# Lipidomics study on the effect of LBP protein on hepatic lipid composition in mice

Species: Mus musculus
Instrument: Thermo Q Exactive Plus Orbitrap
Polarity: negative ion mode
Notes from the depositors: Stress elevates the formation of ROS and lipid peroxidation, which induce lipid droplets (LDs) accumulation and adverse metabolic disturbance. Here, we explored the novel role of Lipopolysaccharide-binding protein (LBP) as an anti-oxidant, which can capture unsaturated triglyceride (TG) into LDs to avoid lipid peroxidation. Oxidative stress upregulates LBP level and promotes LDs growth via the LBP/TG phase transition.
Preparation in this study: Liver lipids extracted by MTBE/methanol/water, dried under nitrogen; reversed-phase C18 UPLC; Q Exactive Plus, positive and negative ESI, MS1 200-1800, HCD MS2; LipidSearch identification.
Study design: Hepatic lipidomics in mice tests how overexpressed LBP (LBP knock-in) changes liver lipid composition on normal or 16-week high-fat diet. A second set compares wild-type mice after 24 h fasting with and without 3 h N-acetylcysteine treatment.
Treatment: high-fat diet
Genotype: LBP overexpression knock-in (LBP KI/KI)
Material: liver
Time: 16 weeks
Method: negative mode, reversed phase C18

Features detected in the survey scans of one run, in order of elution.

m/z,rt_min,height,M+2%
248.0546,16.91,3.7e4,-
384.8591,16.93,7.6e4,-
257.2102,16.93,4.7e4,-
253.1426,16.93,4.3e4,-
493.2388,16.93,3.7e4,-
435.8910,16.95,1.5e5,-
374.9041,16.95,1.3e5,-
442.8913,16.95,1.2e5,-
443.0672,16.95,1.0e5,-
207.8680,16.95,9.9e4,-
292.7711,16.95,8.2e4,-
588.8948,16.95,8.0e4,-
401.1202,16.95,7.7e4,-
208.9427,16.95,6.2e4,-
415.0396,16.95,6.1e4,-
350.1230,16.95,6.1e4,-
429.1479,16.95,5.8e4,-
512.1631,16.95,5.3e4,-
468.8936,16.95,4.8e4,-
298.8852,16.95,4.8e4,-
425.8625,16.95,4.1e4,-
333.9359,16.95,4.0e4,-
469.9100,16.95,4.0e4,-
429.8570,16.95,3.9e4,-
582.8774,16.95,3.8e4,-
376.9011,16.95,3.7e4,-
272.7959,16.95,3.6e4,-
333.1331,16.98,2.4e5,-
262.7669,16.98,2.0e5,-
306.9170,16.98,2.0e5,-
520.9065,16.98,1.7e5,-
500.8234,16.98,1.4e5,-
957.8631,16.98,1.4e5,-
439.8852,16.98,1.4e5,-
238.9298,16.98,1.4e5,-
446.9030,16.98,1.2e5,-
313.8637,16.98,1.2e5,-
920.8163,16.98,1.1e5,-
296.8882,16.98,8.9e4,-
510.8780,16.98,8.6e4,-
215.0236,16.98,7.6e4,-
252.7757,16.98,7.5e4,-
507.8722,16.98,6.8e4,-
323.1043,16.98,6.7e4,-
368.8871,16.98,5.8e4,-
443.8624,16.98,5.3e4,-
444.8883,16.98,5.2e4,-
530.8625,16.98,4.7e4,-
578.8655,16.98,4.7e4,-
500.8491,16.98,4.5e4,-
432.8621,16.98,4.5e4,-
254.7728,16.98,4.4e4,-
273.1325,16.98,4.1e4,-
240.9267,16.98,4.1e4,-
253.2152,16.98,3.8e4,-
401.9229,16.98,3.8e4,-
331.8828,16.98,3.6e4,-
285.1687,17.00,4.0e4,-
230.0473,17.02,9.7e4,-
380.2689,17.02,9.3e4,-
364.7305,17.02,8.7e4,-
214.9530,17.02,5.1e4,-
403.1364,17.02,4.5e4,-
401.1399,17.02,3.9e4,-
214.0239,17.02,3.8e4,-
405.2649,17.05,1.6e5,-
362.7339,17.05,1.1e5,-
232.0428,17.05,6.9e4,-
226.0886,17.05,5.9e4,-
301.5443,17.05,4.0e4,-
338.1948,17.05,3.6e4,-
457.3141,17.07,7.8e4,-
214.9491,17.07,7.2e4,-
443.2984,17.07,7.2e4,-
209.9251,17.07,4.0e4,-
527.3918,17.09,6.0e4,-
282.2499,17.09,4.6e4,-
472.3330,17.09,4.2e4,-
216.0048,17.11,1.6e5,-
221.0228,17.11,1.5e5,-
271.1169,17.11,4.7e4,-
231.0028,17.11,4.4e4,-
327.2519,17.11,3.7e4,-
918.8449,17.14,1.8e5,-
944.8593,17.14,7.9e4,-
286.2084,17.14,3.6e4,-
504.8617,17.16,6.3e4,-
415.0394,17.16,6.1e4,-
500.8490,17.16,5.6e4,-
333.9359,17.16,4.8e4,-
530.8626,17.16,4.4e4,-
317.1582,17.16,3.7e4,-
325.2361,17.16,3.6e4,-
392.8533,17.16,3.5e4,-
442.8911,17.18,1.5e5,-
384.8591,17.18,9.6e4,-
469.1073,17.18,6.2e4,-
568.8366,17.18,4.1e4,-
225.1476,17.18,4.0e4,-
325.1012,17.18,3.9e4,-
500.8231,17.21,1.5e5,-
877.6581,17.21,1.3e5,38
252.7758,17.21,1.1e5,-
272.8336,17.21,4.7e4,-
429.8569,17.21,4.6e4,-
492.1060,17.21,4.0e4,-
230.8979,17.21,3.6e4,-
413.8863,17.21,3.5e4,-
306.9169,17.23,2.6e5,-
238.9298,17.23,1.9e5,-
439.8853,17.23,1.8e5,-
374.9039,17.23,1.7e5,-
510.8782,17.23,1.1e5,-
296.8881,17.23,9.6e4,-
308.9139,17.23,8.7e4,-
401.1200,17.23,8.5e4,-
514.8899,17.23,8.2e4,-
462.8752,17.23,8.0e4,-
507.8724,17.23,7.9e4,-
444.8879,17.23,7.8e4,-
375.8754,17.23,7.7e4,-
425.8624,17.23,7.5e4,-
364.8751,17.23,6.7e4,52
578.8654,17.23,6.6e4,-
443.8621,17.23,6.5e4,-
468.8934,17.23,6.4e4,-
275.8778,17.23,6.1e4,-
432.8623,17.23,6.0e4,-
316.8722,17.23,4.8e4,-
398.8520,17.23,4.7e4,-
298.8527,17.23,4.7e4,-
469.0180,17.23,4.4e4,-
400.9064,17.23,4.4e4,-
434.8589,17.23,4.3e4,-
300.9000,17.23,4.1e4,-
537.0941,17.23,4.1e4,-
469.9097,17.23,3.9e4,-
572.1744,17.23,3.8e4,-
381.8231,17.23,3.6e4,-
453.9380,17.23,3.5e4,-
523.0860,17.23,3.5e4,-
256.8608,17.23,3.5e4,-
520.9067,17.25,2.1e5,-
958.8764,17.25,1.7e5,27
446.9029,17.25,1.2e5,-
313.8634,17.25,9.6e4,-
503.8783,17.25,7.8e4,-
455.0987,17.25,7.3e4,-
368.8871,17.25,6.0e4,-
381.9562,17.25,4.3e4,-
215.0270,17.25,4.0e4,-
334.8952,17.25,4.0e4,-
253.1790,17.25,3.5e4,-
229.8723,17.30,1.6e5,-
214.1432,17.30,5.1e4,-
266.0190,17.30,4.4e4,-
268.0053,17.30,4.2e4,-
366.7294,17.30,4.0e4,-
271.1533,17.30,3.9e4,-
203.8731,17.30,3.7e4,-
361.1609,17.32,1.9e5,-
207.0645,17.32,7.8e4,-
364.7306,17.32,6.1e4,-
203.0906,17.32,4.4e4,-
217.9964,17.32,4.3e4,-
256.2343,17.32,4.2e4,-
202.1148,17.32,3.7e4,-
362.7337,17.34,1.0e5,-
231.8692,17.34,5.7e4,-
269.1377,17.34,4.2e4,-
323.1842,17.34,3.5e4,-
208.9427,17.37,6.2e4,-
292.7713,17.37,5.3e4,-
405.2650,17.37,4.1e4,-
500.8234,17.39,2.0e5,-
379.7070,17.39,1.1e5,-
486.9029,17.39,3.6e4,-
520.9070,17.41,1.6e5,-
296.8882,17.41,1.1e5,-
376.9010,17.41,5.6e4,-
394.8503,17.41,4.0e4,-
301.5443,17.41,3.9e4,-
536.8804,17.41,3.5e4,-
578.8656,17.43,6.2e4,-
514.8898,17.43,6.0e4,-
214.9887,17.43,5.1e4,-
512.8752,17.43,4.5e4,-
537.0939,17.43,4.2e4,-
530.8623,17.43,3.7e4,-
374.9040,17.46,1.6e5,-
588.8944,17.46,9.3e4,-
333.9360,17.46,5.2e4,-
436.8743,17.46,5.1e4,-
562.1457,17.46,5.0e4,-
466.8389,17.46,4.2e4,-
502.8467,17.46,4.2e4,-
400.9064,17.46,4.0e4,-
656.8811,17.46,3.7e4,-
452.8461,17.46,3.6e4,-
323.9069,17.46,3.5e4,-
442.8912,17.48,1.7e5,-
919.7056,17.48,1.6e5,41
510.8779,17.48,1.2e5,-
298.8527,17.48,7.7e4,-
444.8882,17.48,5.1e4,-
493.2389,17.48,4.5e4,-
568.8366,17.48,4.3e4,-
256.8610,17.48,3.9e4,-
488.8252,17.48,3.6e4,-
379.0802,17.50,3.9e4,-
226.7992,17.50,3.8e4,-
399.8696,17.50,3.6e4,-
262.8046,17.52,4.1e4,-
377.7081,17.57,1.8e5,-
358.6979,17.57,1.5e5,-
283.7762,17.57,8.6e4,-
266.7625,17.57,8.5e4,-
285.7730,17.57,8.3e4,-
215.0667,17.57,6.0e4,-
429.1478,17.57,5.5e4,-
287.7712,17.57,4.5e4,-
398.6519,17.57,4.4e4,-
364.7305,17.57,3.6e4,-
216.0049,17.59,1.8e5,-
275.1482,17.59,4.3e4,-
295.1892,17.59,3.8e4,-
331.1741,17.59,3.8e4,-
301.5406,17.62,4.7e4,-
332.9196,17.62,3.8e4,-
459.8815,17.64,4.3e4,-
432.8623,17.66,7.1e4,-
434.8593,17.66,4.8e4,-
510.8780,17.68,1.0e5,-
230.8979,17.68,4.2e4,-
987.7863,17.68,4.0e4,-
469.9098,17.68,3.8e4,-
568.8367,17.68,3.6e4,-
240.9268,17.71,5.4e4,-
497.8441,17.71,5.1e4,-
512.8753,17.71,4.5e4,-
214.9888,17.71,4.4e4,-
215.0306,17.71,3.7e4,-
265.8490,17.75,7.7e4,-
315.8312,17.75,6.8e4,-
427.8598,17.75,4.6e4,-
214.9521,17.77,5.8e4,-
500.8489,17.84,5.8e4,-
223.8374,17.84,4.3e4,-
366.8722,17.87,4.5e4,-
575.8598,17.87,3.9e4,-
404.8938,17.89,3.6e4,-
502.8463,17.93,4.0e4,-
453.9378,17.95,4.4e4,-
215.0296,17.98,3.6e4,-
278.8274,18.02,4.8e4,-
320.8364,18.02,4.2e4,-
262.1359,18.02,3.5e4,-
317.8291,18.05,6.3e4,-
466.8391,18.05,4.3e4,-
486.3487,18.07,6.2e4,-
234.1560,18.07,4.2e4,-
301.5435,18.07,4.1e4,-
323.9070,18.11,4.9e4,-
214.9489,18.14,5.1e4,-
1092.2980,18.16,3.8e4,-
221.8405,18.21,1.9e5,-
513.3400,18.21,5.5e4,-
255.1946,18.21,5.2e4,-
401.1201,18.23,1.1e5,-
552.1168,18.25,8.0e4,89
214.9887,18.25,4.7e4,-
299.2206,18.29,4.9e4,-
1094.2957,18.29,3.6e4,-
264.7648,18.32,2.4e5,-
253.8075,18.32,6.8e4,-
1101.8703,18.32,6.8e4,-
247.8080,18.32,4.8e4,-
436.6459,18.32,4.7e4,-
267.8460,18.32,4.2e4,-
579.2382,18.32,4.0e4,-
495.3003,18.34,4.8e4,-
405.2652,18.34,3.7e4,-
805.6189,18.34,3.5e4,-
516.1862,18.36,3.8e4,-
285.1688,18.36,3.7e4,-
255.8202,18.39,2.4e5,-
257.8172,18.39,2.3e5,-
254.7728,18.41,2.0e5,-
390.9041,18.41,5.7e4,-
325.1012,18.43,7.9e4,-
347.7554,18.43,7.7e4,-
334.1363,18.43,5.5e4,-
253.1061,18.43,4.5e4,-
497.1642,18.43,4.2e4,-
408.8874,18.43,4.2e4,-
344.7108,18.45,1.2e5,-
588.0349,18.45,4.6e4,-
518.1826,18.45,4.1e4,-
406.8148,18.45,4.0e4,-
215.0625,18.45,3.9e4,-
201.9390,18.47,7.1e4,-
248.0546,18.47,4.6e4,-
292.0426,18.47,3.9e4,-
587.0407,18.47,3.8e4,-
364.9401,18.50,4.2e4,-
259.0341,18.50,3.8e4,-
320.8365,18.50,3.6e4,-
339.1976,18.50,3.5e4,-
213.0134,18.52,9.0e4,-
253.1427,18.52,4.5e4,-
985.6295,18.52,4.1e4,-
492.3586,18.52,3.8e4,-
334.7557,18.54,6.8e4,-
367.2416,18.54,3.7e4,-
281.9480,18.57,6.5e4,-
349.7523,18.57,5.8e4,-
354.9116,18.59,7.3e4,-
242.8203,18.59,5.2e4,-
352.8513,18.61,6.7e4,-
527.3555,18.61,5.8e4,-
299.8729,18.61,5.1e4,-
596.1610,18.61,4.7e4,-
308.9059,18.61,4.6e4,-
269.1377,18.61,4.0e4,-
323.1043,18.64,2.2e5,-
259.8143,18.64,9.1e4,-
204.9786,18.64,4.4e4,-
827.3853,18.64,3.9e4,-
206.9406,18.66,5.7e4,-
523.1945,18.66,4.0e4,-
253.1061,18.66,3.9e4,-
334.9535,18.66,3.7e4,-
292.7712,18.66,3.6e4,-
346.8795,18.70,1.8e5,-
348.8762,18.70,7.9e4,-
201.8002,18.70,7.4e4,-
469.6191,18.70,6.4e4,-
310.7507,18.70,6.3e4,-
517.1085,18.70,5.8e4,-
377.6843,18.70,4.8e4,-
214.0128,18.70,3.5e4,-
389.8024,18.73,6.6e4,-
438.8145,18.73,4.4e4,-
323.1842,18.73,3.8e4,-
247.9810,18.75,1.1e5,-
214.9518,18.75,5.8e4,-
301.5435,18.75,5.2e4,-
216.0049,18.77,1.6e5,-
214.9923,18.77,5.8e4,-
323.8510,18.77,5.6e4,-
325.1820,18.77,5.2e4,-
410.8096,18.77,4.1e4,-
215.0677,18.77,4.1e4,-
341.9199,18.79,9.8e4,-
536.2438,18.79,4.9e4,-
434.8899,18.79,3.6e4,-
253.9995,18.82,4.7e4,-
493.1085,18.84,1.5e5,-
356.9083,18.84,6.5e4,-
200.9383,18.84,4.0e4,-
227.1634,18.84,4.0e4,-
324.1075,18.84,3.7e4,-
215.0649,18.86,5.7e4,-
346.7080,18.86,4.6e4,-
404.2648,18.86,3.6e4,-
416.0719,18.86,3.5e4,-
415.0394,18.88,1.7e5,-
241.9445,18.88,1.4e5,-
202.9379,18.88,8.8e4,-
271.9193,18.88,8.6e4,-
217.1061,18.88,5.4e4,-
267.1219,18.88,3.5e4,-
350.1230,18.91,1.3e5,-
309.8928,18.91,7.1e4,-
366.9030,18.91,4.1e4,-
496.0992,18.93,2.7e5,-
261.8906,18.93,1.6e5,-
204.9386,18.93,1.3e5,-
214.9497,18.93,5.8e4,-
594.0705,18.93,4.2e4,-
269.8393,18.93,4.0e4,-
237.9521,18.93,3.8e4,-
588.0345,18.93,3.8e4,-
516.1859,18.93,3.7e4,-
505.1338,18.95,7.4e4,-
266.9665,18.98,6.1e4,-
469.6193,18.98,5.0e4,-
391.7993,18.98,4.7e4,-
339.1977,19.00,4.1e4,-
317.9633,19.02,8.2e4,-
590.1795,19.02,4.2e4,-
253.1062,19.02,3.6e4,-
334.9536,19.04,4.0e4,-
381.0627,19.04,3.7e4,-
321.8539,19.07,1.4e5,-
205.9864,19.07,4.8e4,-
526.2150,19.07,4.4e4,-
282.2499,19.07,3.5e4,-
381.8233,19.09,8.9e4,-
495.1053,19.11,1.6e5,-
